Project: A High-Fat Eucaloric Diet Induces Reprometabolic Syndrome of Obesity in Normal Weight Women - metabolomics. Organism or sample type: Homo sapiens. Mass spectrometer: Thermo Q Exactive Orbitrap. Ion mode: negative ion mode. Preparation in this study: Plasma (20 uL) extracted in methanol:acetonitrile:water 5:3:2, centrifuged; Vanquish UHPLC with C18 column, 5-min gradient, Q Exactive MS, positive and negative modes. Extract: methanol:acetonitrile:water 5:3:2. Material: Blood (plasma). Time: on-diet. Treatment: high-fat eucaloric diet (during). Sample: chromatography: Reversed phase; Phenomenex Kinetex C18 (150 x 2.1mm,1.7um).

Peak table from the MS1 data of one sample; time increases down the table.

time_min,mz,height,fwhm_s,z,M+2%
1.78,283.192,1.1e5,2,-,-
1.78,125.071,9.5e4,4,-,-
1.78,156.954,9.4e4,5,-,-
1.78,235.974,7.9e4,8,-,-
1.78,319.195,7.6e4,1,-,-
1.78,251.096,7.6e4,1,-,-
1.78,132.922,7.5e4,5,-,-
1.78,156.998,6.8e4,19,-,-
1.78,222.938,6.7e4,1,-,-
1.78,183.138,6.6e4,3,-,-
1.78,465.250,6.1e4,1,-,-
1.78,278.902,5.2e4,6,-,-
1.78,509.276,5.2e4,1,-,-
1.78,113.071,5.0e4,4,-,-
1.78,299.063,4.8e4,3,-,-
1.78,107.037,4.5e4,6,-,-
1.78,124.039,4.4e4,8,-,-
1.78,216.919,4.4e4,4,-,-
1.78,198.965,4.3e4,4,-,-
1.78,127.087,4.3e4,2,-,-
1.78,269.176,4.2e4,4,-,-
1.78,243.909,4.2e4,4,-,-
1.78,142.040,4.1e4,4,-,-
1.78,250.906,4.0e4,3,-,-
1.78,192.077,3.9e4,5,-,-
1.78,114.055,3.8e4,5,-,-
1.78,115.029,3.4e4,4,-,-
1.78,117.045,3.2e4,5,-,-
1.78,89.023,3.9e5,23,-,-
1.78,244.908,3.5e5,2,-,-
1.78,76.969,3.1e5,4,-,-
1.78,354.102,2.8e5,2,-,-
1.78,87.007,2.7e5,18,-,-
1.78,95.979,2.3e5,7,1,-
1.78,167.019,1.6e5,4,-,-
1.78,266.889,1.0e5,1,-,-
1.78,264.891,8.1e4,1,-,-
1.78,497.276,6.7e4,1,-,-
1.78,232.979,6.5e4,7,-,-
1.78,235.046,6.3e4,2,-,-
1.78,123.979,6.1e4,8,-,-
1.78,197.154,5.6e4,3,-,-
1.78,313.079,5.2e4,2,-,-
1.78,446.292,5.0e4,1,-,-
1.78,178.962,4.7e4,6,-,-
1.78,171.077,4.5e4,6,-,-
1.79,100.984,1.6e5,6,-,-
1.79,156.920,1.2e5,6,-,-
1.79,116.923,7.7e4,3,-,-
1.79,310.839,6.9e4,1,-,-
1.79,294.620,4.4e4,2,-,-
1.79,142.982,3.5e4,8,-,-
1.79,279.128,3.0e4,1,-,-
1.80,227.041,2.9e5,3,-,-
1.80,152.977,2.1e5,7,-,-
1.80,169.159,1.9e5,2,-,-
1.80,148.039,1.8e5,2,-,-
1.80,495.297,1.7e5,2,1,-
1.80,96.976,1.5e5,8,-,-
1.80,218.950,1.4e5,7,-,-
1.80,213.025,1.2e5,3,-,-
1.80,257.176,9.5e4,4,-,-
1.80,289.184,9.1e4,2,-,-
1.80,206.897,7.4e4,7,-,-
1.80,529.206,6.0e4,2,-,-
1.80,152.938,5.3e4,7,-,-
1.80,211.134,4.8e4,4,-,-
1.80,126.055,4.8e4,7,-,-
1.80,150.961,4.6e4,5,-,-
1.80,173.962,3.8e4,5,-,-
1.80,235.101,2.3e5,4,-,-
1.80,213.149,2.2e5,3,-,-
1.80,159.084,1.6e5,4,-,-
1.80,282.208,1.2e5,2,-,-
1.80,183.175,1.2e5,4,-,-
1.80,269.132,1.1e5,2,-,-
1.80,498.291,1.1e5,2,-,-
1.80,249.153,6.7e4,1,-,-
1.80,347.226,6.1e4,2,-,-
1.80,132.044,5.3e4,1,-,-
1.80,159.047,4.2e4,2,-,-
1.80,271.192,3.8e4,2,-,-
1.81,395.190,1.4e5,2,-,-
1.81,227.120,9.5e4,2,-,-
1.81,178.902,6.2e4,5,-,-
1.81,219.088,5.7e4,3,-,-
1.81,285.208,3.8e4,2,-,-
1.81,225.186,3.6e4,2,-,-
1.81,117.018,3.4e4,3,-,-
1.81,157.068,3.2e5,5,1,-
1.81,115.039,2.7e5,24,-,-
1.81,447.135,1.8e5,2,-,-
1.81,227.165,1.7e5,3,-,-
1.81,412.967,1.3e5,2,-,-
1.81,161.063,1.3e5,5,-,-
1.81,221.085,1.3e5,4,-,-
1.81,138.909,1.2e5,7,-,-
1.81,229.181,1.2e5,3,-,-
1.81,197.190,1.1e5,2,-,-
1.81,100.003,9.9e4,22,-,-
1.81,254.961,8.7e4,10,-,-
1.81,303.200,8.1e4,2,-,-
1.81,455.248,7.4e4,2,-,-
1.81,141.066,5.4e4,8,-,-
1.81,193.090,4.7e4,5,-,-
1.81,205.073,4.1e4,7,-,-
1.82,143.070,1.2e5,27,-,-
1.82,343.995,1.0e5,11,-,-
1.82,481.281,7.7e4,3,-,-
1.82,328.162,7.6e4,3,-,-
1.82,157.061,6.7e4,10,-,-
1.82,211.206,5.9e4,2,-,-
1.82,287.063,5.3e4,2,-,-
1.82,99.007,4.5e4,8,-,-
1.82,164.011,4.4e4,2,-,-
1.82,126.018,3.9e4,3,-,-
1.83,177.094,2.3e5,4,-,-
1.83,241.057,1.1e5,3,-,-
1.83,156.004,4.3e4,9,-,-
1.83,73.028,3.0e5,32,-,-
1.83,101.023,1.9e5,20,-,-
1.83,93.000,1.7e5,7,-,-
1.83,241.181,1.2e5,4,-,-
1.83,217.062,9.2e4,2,-,-
1.83,146.035,8.8e4,3,-,-
1.83,122.023,6.9e4,16,-,-
1.83,202.073,6.4e4,3,-,-
1.83,141.985,6.0e4,8,-,-
1.83,168.077,4.4e4,7,-,-
1.83,112.998,4.3e4,6,-,-
1.84,135.970,3.0e5,14,-,-
1.84,237.116,1.9e5,4,-,-
1.84,91.002,1.6e5,13,-,-
1.84,118.917,1.5e5,4,-,-
1.84,243.197,1.2e5,3,-,-
1.84,156.000,1.1e5,20,-,-
1.84,105.018,8.8e4,17,-,-
1.84,190.050,7.6e4,3,-,-
1.84,272.884,6.6e4,2,-,-
1.84,125.054,4.1e4,8,-,-
1.84,128.034,2.5e5,20,-,-
1.84,163.079,1.5e5,5,-,-
1.84,434.991,1.3e5,3,-,-
1.84,135.894,9.8e4,9,-,-
1.84,256.847,5.3e4,3,-,-
1.84,111.044,4.9e4,11,-,-
1.85,223.101,3.2e5,5,-,-
1.85,136.890,2.7e5,8,-,-
1.85,323.039,2.5e5,5,-,-
1.85,101.059,2.4e5,26,-,-
1.85,116.923,1.5e5,7,-,-
1.85,185.154,1.5e5,8,-,-
1.85,277.034,1.5e5,5,-,-
1.85,380.051,1.1e5,3,-,-
1.85,209.085,1.0e5,4,-,-
1.85,225.222,9.6e4,2,-,-
1.85,297.037,8.5e4,2,-,-
1.85,255.196,7.2e4,5,-,-
1.85,317.216,6.5e4,2,-,-
1.85,348.001,6.3e4,10,-,-
1.85,192.911,5.9e4,4,-,-
1.85,127.075,5.3e4,9,-,-
1.85,143.020,4.3e4,3,-,-
1.85,389.237,4.2e4,3,-,-
1.85,127.014,4.0e4,11,-,-
1.85,359.011,4.2e5,4,-,-
1.85,353.032,2.3e5,4,-,-
1.85,383.007,2.3e5,4,-,-
1.85,375.053,2.2e5,6,-,-
1.85,87.044,2.2e5,23,-,-
1.85,340.003,1.9e5,4,-,-
1.85,329.047,1.7e5,5,-,-
1.85,329.234,1.3e5,5,-,-
1.85,436.989,1.3e5,3,-,-
1.85,383.060,1.2e5,4,-,-
1.85,216.853,1.1e5,8,-,-
1.85,155.082,1.1e5,4,-,-
1.85,337.055,1.1e5,5,-,-
1.85,355.029,1.0e5,4,-,-
1.85,378.996,9.9e4,4,-,-
1.85,416.981,9.7e4,3,-,-
1.85,263.056,9.6e4,5,-,-
1.85,369.045,9.4e4,4,-,-
1.85,423.028,8.4e4,4,-,-
1.85,113.023,8.3e4,18,-,-
1.85,108.044,8.0e4,6,-,-
1.85,450.994,8.0e4,3,-,-
1.85,164.082,7.9e4,14,-,-
1.85,113.059,7.8e4,19,-,-
1.85,257.212,7.4e4,3,-,-
1.85,389.015,7.3e4,4,-,-
1.85,391.027,6.1e4,5,-,-
1.85,122.974,6.0e4,8,-,-
1.85,80.024,5.4e4,9,-,-
1.85,449.035,4.2e4,3,-,-
1.86,297.135,3.7e5,3,1,-
1.86,381.048,3.1e5,5,-,-
1.86,343.140,2.1e5,2,-,-
1.86,357.156,2.0e5,2,-,-
1.86,195.905,1.9e5,7,-,-
